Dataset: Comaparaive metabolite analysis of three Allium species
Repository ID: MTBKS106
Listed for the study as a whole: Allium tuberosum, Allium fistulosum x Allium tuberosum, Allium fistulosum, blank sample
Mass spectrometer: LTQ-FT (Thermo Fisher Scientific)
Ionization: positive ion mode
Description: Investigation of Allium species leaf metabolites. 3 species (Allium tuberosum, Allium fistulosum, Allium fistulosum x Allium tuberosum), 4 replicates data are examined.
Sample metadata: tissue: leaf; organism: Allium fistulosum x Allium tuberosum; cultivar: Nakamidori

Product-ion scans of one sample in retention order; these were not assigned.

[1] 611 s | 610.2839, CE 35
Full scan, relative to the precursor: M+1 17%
195.043 158
365.271 94
368.114 123
397.280 999
398.254 249
436.139 131
448.227 939
449.223 236
577.299 232
578.299 79

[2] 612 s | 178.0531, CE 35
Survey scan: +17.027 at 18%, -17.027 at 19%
88.030 999
114.136 52
132.126 20
160.019 327

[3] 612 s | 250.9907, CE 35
136.119 140
174.003 237
180.166 112
205.039 260
207.076 127
209.058 161
223.005 235
233.033 966
234.940 999
243.236 272

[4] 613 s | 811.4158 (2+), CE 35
665.780 92
666.494 88
680.115 496
681.073 83
722.660 115
736.598 999
737.493 199
788.101 181
1164.570 181
1165.594 103

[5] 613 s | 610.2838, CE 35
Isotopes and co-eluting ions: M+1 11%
195.085 152
365.210 119
368.171 143
397.252 990
398.261 312
436.178 145
448.226 999
449.235 222
577.270 223
578.359 106

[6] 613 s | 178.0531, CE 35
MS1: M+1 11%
88.053 999
114.044 67
132.106 20
160.073 464

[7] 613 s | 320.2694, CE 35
256.059 142
257.937 243
261.072 203
274.040 261
275.107 188
278.821 170
290.156 212
297.041 222
301.997 999
303.099 328

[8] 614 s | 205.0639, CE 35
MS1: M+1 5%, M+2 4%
159.070 909
188.047 999

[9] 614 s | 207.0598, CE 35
151.175 11
159.095 83
161.040 856
189.028 63
190.017 999

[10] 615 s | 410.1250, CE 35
205.091 999
206.090 906
248.152 88
258.942 134
261.005 129
322.923 229
341.882 300
350.165 71
363.988 73
392.222 317

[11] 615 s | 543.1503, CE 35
188.173 202
205.119 999
259.003 51
277.000 105
332.933 68
339.033 93
351.063 104
358.217 136
427.261 43
524.954 463

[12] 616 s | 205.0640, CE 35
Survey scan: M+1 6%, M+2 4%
159.057 999
188.068 991

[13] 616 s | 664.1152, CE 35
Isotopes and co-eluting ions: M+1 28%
232.186 77
428.143 48
444.028 18
524.038 999
541.977 865

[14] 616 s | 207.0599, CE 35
89.084 12
145.157 15
151.162 57
159.063 69
161.045 846
189.035 65
190.032 999

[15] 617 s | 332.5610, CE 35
123.132 999
136.149 57
170.113 62
232.068 46
286.043 11
288.090 10
291.874 14
297.021 14
314.107 94
314.958 36

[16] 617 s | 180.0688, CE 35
88.033 999
134.101 11
162.034 29
163.101 14

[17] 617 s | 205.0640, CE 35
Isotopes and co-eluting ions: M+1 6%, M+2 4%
159.070 962
188.106 999

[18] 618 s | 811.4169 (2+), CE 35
680.070 471
680.993 86
723.080 79
736.597 999
737.477 201
787.875 94
788.597 122
1164.581 164
1165.569 103
1221.617 77

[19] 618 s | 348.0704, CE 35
119.118 47
136.050 999
214.100 75
215.155 102
216.177 23
231.982 24
302.107 34
303.775 16
329.148 18
330.007 35

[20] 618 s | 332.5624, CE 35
123.094 999
136.151 161
170.180 276
242.868 128
286.933 139
288.027 141
291.071 214
296.748 133
314.094 806
315.092 196

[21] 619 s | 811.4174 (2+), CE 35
666.134 228
679.799 393
680.496 407
722.671 150
736.328 852
737.053 999
788.120 272
793.128 123
1164.576 262
1165.555 153

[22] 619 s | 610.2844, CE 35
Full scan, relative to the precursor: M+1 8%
195.090 143
365.226 113
368.206 81
397.208 999
398.216 238
436.119 141
448.167 992
449.271 233
577.261 228
578.354 94

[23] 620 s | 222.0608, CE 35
113.063 82
137.060 23
143.063 20
152.179 687
169.054 102
176.029 16
186.836 999
204.165 232
204.993 119
213.197 48

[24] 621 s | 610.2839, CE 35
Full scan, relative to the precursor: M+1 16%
195.230 151
365.157 84
368.241 108
397.222 999
398.238 251
436.084 120
448.212 985
449.296 314
577.270 215
578.274 112

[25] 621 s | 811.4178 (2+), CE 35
666.123 212
680.088 890
681.095 164
722.692 212
736.297 875
737.022 999
788.163 289
1065.500 130
1164.574 316
1165.579 194

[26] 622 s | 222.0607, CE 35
113.091 117
121.963 29
152.096 999
168.984 102
178.136 20
181.159 25
187.015 994
204.204 199
205.019 162
212.992 21

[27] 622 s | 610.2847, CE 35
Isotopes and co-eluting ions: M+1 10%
195.086 149
365.208 123
368.238 102
397.252 981
398.271 299
436.151 113
448.172 999
449.270 251
577.295 235
578.344 101

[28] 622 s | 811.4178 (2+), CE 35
666.534 131
680.054 819
681.060 103
722.679 199
736.318 780
737.066 999
788.135 274
793.280 129
1164.512 253
1165.550 188

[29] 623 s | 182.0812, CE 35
136.116 241
140.994 12
165.046 999

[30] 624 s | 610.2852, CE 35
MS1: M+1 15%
195.125 131
365.256 107
368.208 99
397.290 935
398.283 269
436.249 161
448.242 999
449.288 281
577.246 214
578.336 97

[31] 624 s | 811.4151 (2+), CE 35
666.044 124
680.046 462
681.053 101
722.677 112
736.576 999
737.552 156
787.897 104
788.578 122
1164.526 170
1165.589 107

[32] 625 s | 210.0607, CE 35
175.024 59
192.923 999

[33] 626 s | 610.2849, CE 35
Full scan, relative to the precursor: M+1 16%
195.056 136
365.247 117
368.300 94
397.260 964
398.317 221
436.046 142
448.190 999
449.295 244
577.272 221
578.309 90

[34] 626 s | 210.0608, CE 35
175.068 60
192.927 999

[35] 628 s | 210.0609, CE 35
175.058 50
192.926 999

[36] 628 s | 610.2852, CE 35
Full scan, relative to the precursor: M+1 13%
195.157 144
365.211 90
368.136 95
397.215 999
398.239 229
436.225 133
448.197 925
449.189 218
577.306 224
578.293 92

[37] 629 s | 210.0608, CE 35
175.044 51
192.925 999

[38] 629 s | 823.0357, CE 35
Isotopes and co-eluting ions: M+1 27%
583.240 395
631.180 821
698.229 538
805.205 999

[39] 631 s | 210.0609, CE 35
175.049 52
192.878 999

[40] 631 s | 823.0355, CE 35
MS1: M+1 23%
443.811 294
602.637 156
625.218 149
740.610 999
804.554 669
813.441 657

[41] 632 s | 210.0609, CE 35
174.948 53
192.922 999

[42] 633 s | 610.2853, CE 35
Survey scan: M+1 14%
195.192 141
365.233 105
368.137 131
397.228 999
398.257 324
436.140 143
448.204 985
449.207 315
577.322 211
578.319 107

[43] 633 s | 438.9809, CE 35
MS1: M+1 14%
305.082 34
315.010 22
333.030 73
335.091 12
376.917 48
393.906 41
395.008 103
402.934 106
420.900 999

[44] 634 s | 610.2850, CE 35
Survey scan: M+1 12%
195.133 151
365.197 161
368.233 120
397.242 995
398.247 338
436.073 172
448.154 999
449.148 299
577.285 215
578.288 128

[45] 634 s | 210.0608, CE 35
174.958 52
192.887 999

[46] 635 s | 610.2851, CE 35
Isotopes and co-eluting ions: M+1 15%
195.161 164
365.255 115
368.207 122
397.247 999
398.365 313
436.193 136
448.154 974
449.160 284
577.245 187
578.281 99

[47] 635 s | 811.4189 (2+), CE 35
666.068 107
680.078 493
681.017 110
722.639 124
736.594 999
737.488 196
788.079 176
801.708 66
1164.546 158
1165.622 95

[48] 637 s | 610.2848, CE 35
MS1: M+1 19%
195.153 148
365.189 104
368.187 114
397.255 999
398.332 229
436.100 155
448.186 993
449.213 234
577.260 243
578.253 76

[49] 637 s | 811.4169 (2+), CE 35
666.051 191
680.095 715
681.022 156
722.642 156
736.286 842
737.032 999
788.079 308
1164.540 261
1165.570 153
1221.598 111

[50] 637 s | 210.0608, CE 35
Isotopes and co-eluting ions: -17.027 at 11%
175.070 46
192.875 999

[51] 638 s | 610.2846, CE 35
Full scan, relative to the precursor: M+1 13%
195.108 146
365.216 122
368.221 98
397.203 982
398.327 244
436.107 132
448.190 999
449.271 210
577.316 223
578.340 87

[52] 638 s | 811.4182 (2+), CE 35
666.029 142
680.073 509
681.033 101
722.628 133
736.582 999
737.395 161
787.838 106
1164.556 156
1165.541 90
1221.594 72

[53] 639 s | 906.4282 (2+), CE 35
428.889 367
527.036 200
546.289 236
713.681 999
775.940 845
809.769 792
811.441 503
1094.078 891

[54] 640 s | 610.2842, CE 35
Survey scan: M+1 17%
195.132 137
236.168 78
365.223 118
368.124 107
397.211 955
398.213 226
436.145 138
448.185 999
449.284 201
577.264 232

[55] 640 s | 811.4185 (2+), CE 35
666.077 190
680.067 823
681.008 159
722.604 194
736.347 858
736.979 999
788.009 354
788.851 127
1164.576 300
1165.551 168

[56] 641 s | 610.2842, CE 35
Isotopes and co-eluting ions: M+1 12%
195.088 143
365.261 113
368.146 110
397.222 999
398.261 244
436.141 167
448.198 991
449.195 225
577.272 240
578.298 86

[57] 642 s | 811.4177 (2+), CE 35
666.088 133
680.096 519
680.956 90
722.623 129
736.606 999
737.487 192
787.831 100
788.738 133
1164.524 170
1165.566 106

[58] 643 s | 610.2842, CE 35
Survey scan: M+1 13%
195.134 135
365.286 99
368.298 78
397.249 999
398.382 265
436.126 129
448.199 952
449.184 240
577.333 192
578.409 81

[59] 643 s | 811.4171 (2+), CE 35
666.072 123
679.804 265
680.543 317
722.460 80
736.584 999
737.508 157
788.106 190
1065.468 75
1164.559 159
1165.510 115

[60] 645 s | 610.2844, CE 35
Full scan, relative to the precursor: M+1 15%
195.104 159
365.249 99
368.180 123
397.279 999
398.293 237
436.151 145
448.234 958
449.225 248
577.314 218
578.254 102

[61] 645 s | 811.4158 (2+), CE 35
665.810 75
680.090 498
722.703 118
736.544 999
737.594 205
788.120 171
793.690 86
1065.557 72
1164.513 179
1165.533 109

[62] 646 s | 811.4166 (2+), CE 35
665.838 104
680.066 526
680.990 116
736.597 999
737.461 200
788.092 150
801.708 83
1065.516 104
1164.575 191
1165.553 102

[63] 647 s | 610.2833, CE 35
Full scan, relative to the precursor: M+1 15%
195.071 162
365.257 122
368.113 104
397.205 991
398.297 268
436.209 135
448.236 999
449.216 251
577.252 246
578.214 88

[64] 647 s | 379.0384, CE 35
309.965 307
310.960 999
360.921 24

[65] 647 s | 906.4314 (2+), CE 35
429.020 565
669.788 313
714.120 166
763.924 801
800.711 256
889.819 493
916.912 999
1372.566 136

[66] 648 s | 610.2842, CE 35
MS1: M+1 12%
195.104 144
236.069 80
365.308 120
368.196 107
397.245 999
398.245 258
436.180 122
448.190 972
449.287 246
577.257 198

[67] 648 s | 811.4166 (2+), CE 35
665.869 87
680.070 477
680.919 78
722.595 120
736.596 999
737.559 142
788.158 187
1065.439 73
1164.542 143
1165.536 90

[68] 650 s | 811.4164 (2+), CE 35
666.047 101
679.814 250
680.529 281
722.611 131
736.607 999
737.562 158
788.105 138
1065.466 72
1164.535 145
1165.496 101

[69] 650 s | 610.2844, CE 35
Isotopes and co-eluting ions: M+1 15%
195.065 136
365.226 110
368.261 101
397.194 999
398.202 246
436.156 132
448.179 996
449.192 221
577.304 235
578.312 88

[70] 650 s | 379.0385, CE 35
309.997 304
311.005 999
360.956 24

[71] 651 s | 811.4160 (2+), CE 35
666.056 162
679.847 308
680.525 323
722.581 140
736.596 999
737.475 247
788.058 175
793.721 94
1164.570 170
1165.603 125

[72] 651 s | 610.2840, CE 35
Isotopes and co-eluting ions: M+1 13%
195.062 142
365.219 118
368.187 107
397.289 999
398.293 275
436.070 156
448.190 979
449.273 251
577.246 221
578.228 87

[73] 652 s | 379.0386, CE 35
309.986 301
311.007 999
360.974 15

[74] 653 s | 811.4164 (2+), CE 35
666.109 128
680.091 462
681.084 72
722.618 118
736.570 999
737.533 192
788.121 202
1164.519 174
1165.547 85
1221.568 65

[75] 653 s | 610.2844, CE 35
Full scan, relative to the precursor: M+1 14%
195.187 138
236.172 80
365.232 120
368.152 101
397.187 999
398.262 233
436.143 146
448.165 999
449.177 201
577.292 235

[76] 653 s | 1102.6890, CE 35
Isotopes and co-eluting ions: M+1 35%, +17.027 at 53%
485.417 172
486.209 177
647.260 104
648.322 215
665.260 651
666.284 999
746.204 80
892.307 183
1044.414 317
1084.556 332

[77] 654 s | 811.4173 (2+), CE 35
666.091 193
680.077 662
681.097 175
722.760 175
736.359 705
737.016 999
787.841 106
788.571 169
1164.492 127
1165.528 158

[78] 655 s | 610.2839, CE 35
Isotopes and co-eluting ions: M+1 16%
195.104 145
365.172 122
368.169 110
397.202 999
398.285 273
436.156 144
448.156 992
449.172 287
577.295 214
578.267 100

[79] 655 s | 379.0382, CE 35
309.928 343
310.930 999
361.043 19

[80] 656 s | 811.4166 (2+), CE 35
666.105 235
679.761 486
680.545 492
722.685 228
736.305 916
737.032 999
787.973 179
788.645 179
1164.536 254
1165.536 175

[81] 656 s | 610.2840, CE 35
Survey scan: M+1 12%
195.099 157
365.151 110
368.123 104
397.249 922
398.243 260
436.092 149
448.148 999
449.172 265
577.297 240
578.236 103

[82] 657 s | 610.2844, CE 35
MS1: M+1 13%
195.092 151
236.144 78
365.191 122
368.139 113
397.207 999
398.239 238
436.212 117
448.191 995
449.189 208
577.257 252

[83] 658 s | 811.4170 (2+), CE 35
666.610 79
680.074 436
680.934 79
722.723 124
736.604 999
737.518 197
788.083 170
1164.521 135
1165.497 81
1221.610 71

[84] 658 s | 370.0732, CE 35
160.044 14
176.996 183
240.984 98
306.022 999
351.993 10

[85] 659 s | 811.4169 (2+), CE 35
666.469 92
680.106 450
681.018 92
722.656 135
736.577 999
737.517 175
788.065 158
1065.455 79
1164.525 152
1165.563 111

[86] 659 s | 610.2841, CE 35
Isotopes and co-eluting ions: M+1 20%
195.104 136
365.265 118
368.186 106
397.241 967
398.297 253
436.189 132
448.176 999
449.178 235
577.294 241
578.250 86

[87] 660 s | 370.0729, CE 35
159.966 15
177.125 171
241.062 84
306.041 999
351.961 11

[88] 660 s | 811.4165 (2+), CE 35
680.103 492
681.135 81
722.698 107
736.627 999
737.537 154
787.876 105
788.567 105
793.123 85
1164.511 162
1165.553 94

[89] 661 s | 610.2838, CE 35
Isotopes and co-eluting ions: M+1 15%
195.129 155
365.191 82
368.156 103
397.199 933
398.272 318
436.258 120
448.167 999
449.126 311
577.298 221
578.288 121

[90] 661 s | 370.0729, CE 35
160.084 21
177.024 194
240.980 102
306.018 999
328.921 11
351.978 11

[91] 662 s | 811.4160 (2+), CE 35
666.642 85
680.136 432
681.049 77
722.421 82
736.584 999
737.496 175
788.232 170
793.728 71
1164.550 143
1165.548 85

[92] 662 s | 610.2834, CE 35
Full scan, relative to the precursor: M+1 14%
195.125 133
365.237 117
368.297 105
397.239 999
398.230 281
436.108 139
448.149 969
449.251 277
577.329 216
578.342 93

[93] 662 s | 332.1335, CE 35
136.101 19
152.060 65
170.075 87
314.159 999

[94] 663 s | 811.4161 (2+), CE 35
666.598 117
680.076 467
680.941 123
722.425 104
723.167 82
736.612 999
737.473 220
788.496 125
1164.526 162
1165.502 168

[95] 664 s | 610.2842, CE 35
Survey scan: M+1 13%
195.088 156
365.284 123
368.221 102
397.270 999
398.299 313
436.084 155
448.232 977
449.236 292
577.299 211
578.290 100

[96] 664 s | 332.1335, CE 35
108.144 17
136.001 18
152.157 63
170.160 82
314.103 999

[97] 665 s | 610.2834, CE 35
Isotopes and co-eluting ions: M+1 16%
195.131 145
365.203 121
368.213 115
397.280 999
398.367 232
436.241 111
448.204 948
449.246 251
577.263 249
578.288 113

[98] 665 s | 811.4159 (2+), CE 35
666.060 132
680.088 439
681.007 90
722.704 148
736.564 999
737.391 142
788.144 174
1065.470 86
1164.558 146
1165.563 86

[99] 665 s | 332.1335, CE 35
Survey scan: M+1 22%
136.127 17
152.154 61
170.167 82
314.157 999

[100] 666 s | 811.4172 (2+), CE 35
666.058 185
679.799 384
680.523 405
722.654 181
736.374 999
737.046 800
788.126 257
793.447 162
1164.571 259
1165.550 148

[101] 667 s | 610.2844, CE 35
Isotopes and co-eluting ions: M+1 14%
195.062 150
365.297 96
368.177 104
397.251 999
398.276 315
436.140 146
448.226 935
449.298 292
577.240 231
578.240 92

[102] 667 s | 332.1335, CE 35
108.110 24
136.013 17
152.146 70
170.070 88
314.140 999

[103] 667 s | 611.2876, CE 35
195.085 127
366.238 117
369.138 117
397.240 435
398.233 968
399.264 149
448.235 457
449.214 999
450.227 164
578.237 287

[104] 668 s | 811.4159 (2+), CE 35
666.098 116
680.104 428
681.020 84
736.621 999
737.552 138
787.830 95
788.556 96
793.206 82
1164.504 151
1165.537 103

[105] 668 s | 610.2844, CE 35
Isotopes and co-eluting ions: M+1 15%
195.091 140
365.269 120
368.124 130
397.260 999
398.244 252
436.175 152
448.234 962
449.302 235
577.277 230
578.270 88

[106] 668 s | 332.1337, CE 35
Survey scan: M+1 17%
136.122 23
152.072 69
170.052 85
314.134 999

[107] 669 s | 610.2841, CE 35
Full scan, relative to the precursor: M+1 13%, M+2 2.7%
195.186 147
365.204 112
368.143 116
397.186 935
398.276 289
436.189 131
448.145 999
449.176 290
577.292 221
578.339 133

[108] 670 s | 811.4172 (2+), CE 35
666.071 170
680.077 792
681.035 165
722.637 200
736.308 951
737.042 999
788.082 323
793.217 121
1164.530 304
1165.549 137

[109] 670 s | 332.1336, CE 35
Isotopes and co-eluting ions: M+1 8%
108.077 23
136.135 18
152.085 62
170.090 87
314.184 999

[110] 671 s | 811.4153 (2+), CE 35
666.570 103
680.153 549
736.582 999
737.506 201
787.792 116
788.566 141
793.161 97
1065.513 85
1164.531 162
1165.512 104

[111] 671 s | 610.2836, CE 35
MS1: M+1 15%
195.160 142
365.254 108
368.181 107
397.252 991
398.300 251
436.222 119
448.204 999
449.282 215
577.284 215
578.363 81

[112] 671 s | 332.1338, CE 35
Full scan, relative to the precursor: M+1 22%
108.106 22
136.111 18
152.129 70
170.103 80
314.138 999

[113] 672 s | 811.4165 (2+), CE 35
666.154 104
679.811 308
680.520 292
722.681 135
736.587 999
737.552 146
788.127 172
793.272 81
1164.521 159
1165.560 90

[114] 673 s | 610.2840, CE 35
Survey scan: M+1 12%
195.080 169
236.165 84
365.256 123
368.144 105
397.308 999
398.259 292
436.193 151
448.178 999
449.321 278
577.290 221

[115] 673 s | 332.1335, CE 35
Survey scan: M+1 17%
136.093 19
152.174 62
170.074 83
314.145 999

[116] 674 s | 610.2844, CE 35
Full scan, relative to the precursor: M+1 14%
195.069 142
365.230 116
368.260 91
397.264 999
398.369 234
436.177 133
448.224 912
449.302 260
577.237 221
578.272 102

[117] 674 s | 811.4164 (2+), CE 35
666.124 208
680.032 819
681.081 174
722.617 204
736.326 953
737.011 999
788.094 339
1065.478 124
1164.526 249
1165.584 213

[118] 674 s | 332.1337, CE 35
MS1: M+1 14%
136.112 19
152.162 67
170.151 82
314.105 999
